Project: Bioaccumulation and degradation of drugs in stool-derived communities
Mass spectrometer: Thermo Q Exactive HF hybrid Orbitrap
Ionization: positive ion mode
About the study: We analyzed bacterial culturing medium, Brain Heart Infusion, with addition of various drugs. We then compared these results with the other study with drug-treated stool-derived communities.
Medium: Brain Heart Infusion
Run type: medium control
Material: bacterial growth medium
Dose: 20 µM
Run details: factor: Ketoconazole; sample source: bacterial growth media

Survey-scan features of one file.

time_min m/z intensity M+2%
1.47 127.0616 8.5e5 -
1.47 142.0976 7.6e5 -
1.48 104.1073 2.5e6 -
1.48 413.2396 1.9e6 -
1.48 435.2216 1.6e6 -
1.48 430.2668 6.4e5 -
1.48 263.1503 5.4e5 -
1.48 417.1416 3.8e5 -
1.49 195.0765 4.8e6 -
1.49 125.0711 4.4e6 -
1.49 218.1024 4.2e6 -
1.49 215.1025 1.7e6 -
1.49 248.1025 1.2e6 -
1.49 312.0278 1.2e6 -
1.49 213.1002 8.1e5 -
1.49 395.1596 6.8e5 -
1.49 186.0761 6.7e5 -
1.49 240.0842 5.6e5 -
1.49 206.0458 1.9e6 -
1.50 200.0918 1.5e6 -
1.50 222.0873 4.8e5 -
1.50 414.2432 4.5e5 -
1.51 307.1501 5.8e5 -
1.51 454.2300 3.5e5 -
1.52 222.0198 9.0e5 -
1.52 572.3082 8.4e5 -
1.52 225.1598 1.2e6 -
1.52 287.1754 3.7e5 -
1.53 104.1073 4.1e6 -
1.53 312.1343 2.1e6 -
1.54 127.0391 1.2e6 -
1.54 130.0864 2.8e6 -
1.54 178.0976 1.4e6 -
1.54 154.0500 4.7e5 -
1.54 120.0657 4.7e5 -
1.55 104.1073 4.2e6 -
1.55 191.0486 2.9e6 -
1.55 118.1229 1.7e6 -
1.55 181.0608 1.2e6 -
1.55 142.1227 1.2e6 -
1.55 287.1637 7.2e5 -
1.55 151.1230 3.5e5 -
1.56 267.0775 1.0e6 -
1.56 426.1905 8.9e5 -
1.56 198.0874 8.6e5 -
1.56 218.0847 8.2e5 -
1.56 164.1363 7.3e5 -
1.56 150.0914 7.9e5 -
1.56 229.1219 4.2e5 -
1.56 428.1521 3.9e5 -
1.56 174.0762 3.4e5 -
1.57 181.0972 1.6e6 -
1.57 230.0482 1.1e6 -
1.57 558.2926 5.4e5 -
1.57 61.2732 4.7e5 -
1.58 130.0864 4.1e6 -
1.58 154.0863 3.6e6 -
1.58 267.1453 3.5e6 -
1.58 86.0968 2.6e6 -
1.58 121.0762 2.2e6 -
1.58 154.0975 2.0e6 -
1.58 145.0761 1.5e6 -
1.58 98.0968 1.3e6 -
1.58 332.2003 1.2e6 -
1.58 290.1534 1.1e6 -
1.58 225.1234 1.0e6 -
1.58 138.0915 1.0e6 -
1.58 202.1802 6.3e5 -
1.58 134.0966 5.0e5 -
1.58 256.1182 4.1e5 -
1.58 305.1526 4.1e5 -
1.58 366.1850 7.7e5 -
1.58 224.9958 6.1e5 -
1.58 71.0860 4.7e5 -
1.58 273.1235 4.5e5 -
1.60 237.1598 1.5e6 -
1.60 125.0904 8.5e5 -
1.60 316.1496 5.6e5 -
1.60 269.1609 4.0e5 -
1.60 373.2449 3.4e5 -
1.60 319.1184 2.4e6 -
1.60 380.1500 1.3e6 -
1.60 101.1077 1.3e6 -
1.60 144.1020 1.0e6 -
1.60 130.1228 1.0e6 -
1.60 259.1441 7.8e5 -
1.60 239.1755 7.5e5 -
1.60 265.1177 6.2e5 -
1.60 194.0813 4.0e5 -
1.60 323.1240 3.6e5 -
1.61 570.3136 1.7e6 -
1.61 271.1660 9.3e5 -
1.61 417.0955 8.5e5 -
1.61 228.1343 8.3e5 -
1.61 439.2553 6.8e5 -
1.61 361.1733 6.7e5 -
1.61 204.0868 5.9e5 -
1.61 248.1128 5.8e5 -
1.61 345.2135 5.3e5 -
1.61 215.9955 5.3e5 -
